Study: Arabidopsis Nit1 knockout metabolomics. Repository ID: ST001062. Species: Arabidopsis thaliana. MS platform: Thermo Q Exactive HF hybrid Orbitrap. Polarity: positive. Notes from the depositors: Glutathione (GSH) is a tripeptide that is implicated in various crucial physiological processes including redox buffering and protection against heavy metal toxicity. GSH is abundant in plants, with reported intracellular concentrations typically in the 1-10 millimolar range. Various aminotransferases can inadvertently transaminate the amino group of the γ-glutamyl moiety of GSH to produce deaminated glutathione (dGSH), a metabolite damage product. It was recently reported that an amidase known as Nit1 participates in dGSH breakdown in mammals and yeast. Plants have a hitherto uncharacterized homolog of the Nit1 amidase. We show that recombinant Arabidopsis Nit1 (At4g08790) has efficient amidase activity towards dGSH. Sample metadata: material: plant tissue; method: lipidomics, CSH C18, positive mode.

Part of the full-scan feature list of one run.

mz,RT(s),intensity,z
203.1504,24,5.6e5,-
317.1151,24,4.0e6,1
222.9883,24,2.5e6,-
145.1449,24,2.3e6,-
324.8277,24,1.7e6,-
141.9129,24,1.6e6,-
256.0017,24,1.5e6,-
150.0775,24,1.4e6,-
291.8636,24,1.3e6,-
312.1433,24,1.1e6,-
393.1344,24,1.1e6,-
408.7891,24,1.0e6,-
121.0649,24,8.7e5,-
242.8646,24,8.2e5,-
509.0462,24,7.0e5,-
296.0662,24,6.0e5,-
159.1242,24,5.8e5,-
307.1767,24,5.5e5,-
508.1218,24,5.4e5,-
491.1316,24,5.1e5,-
223.8762,25,4.5e6,-
307.8376,25,3.0e6,-
132.1263,25,2.7e6,-
355.9372,25,2.2e6,-
292.8454,25,2.2e6,3
173.1398,25,1.9e6,-
213.0750,25,1.9e6,-
538.1325,25,1.8e6,1
122.9246,25,1.8e6,-
188.1759,25,1.7e6,-
391.7989,25,1.4e6,-
416.9985,25,1.2e6,-
208.9727,25,1.2e6,-
202.0300,25,1.1e6,-
509.1189,25,9.8e5,-
156.0422,25,8.9e5,-
248.2083,25,8.1e5,-
208.0137,25,6.3e5,-
160.1081,25,5.7e5,-
251.0308,25,5.6e5,-
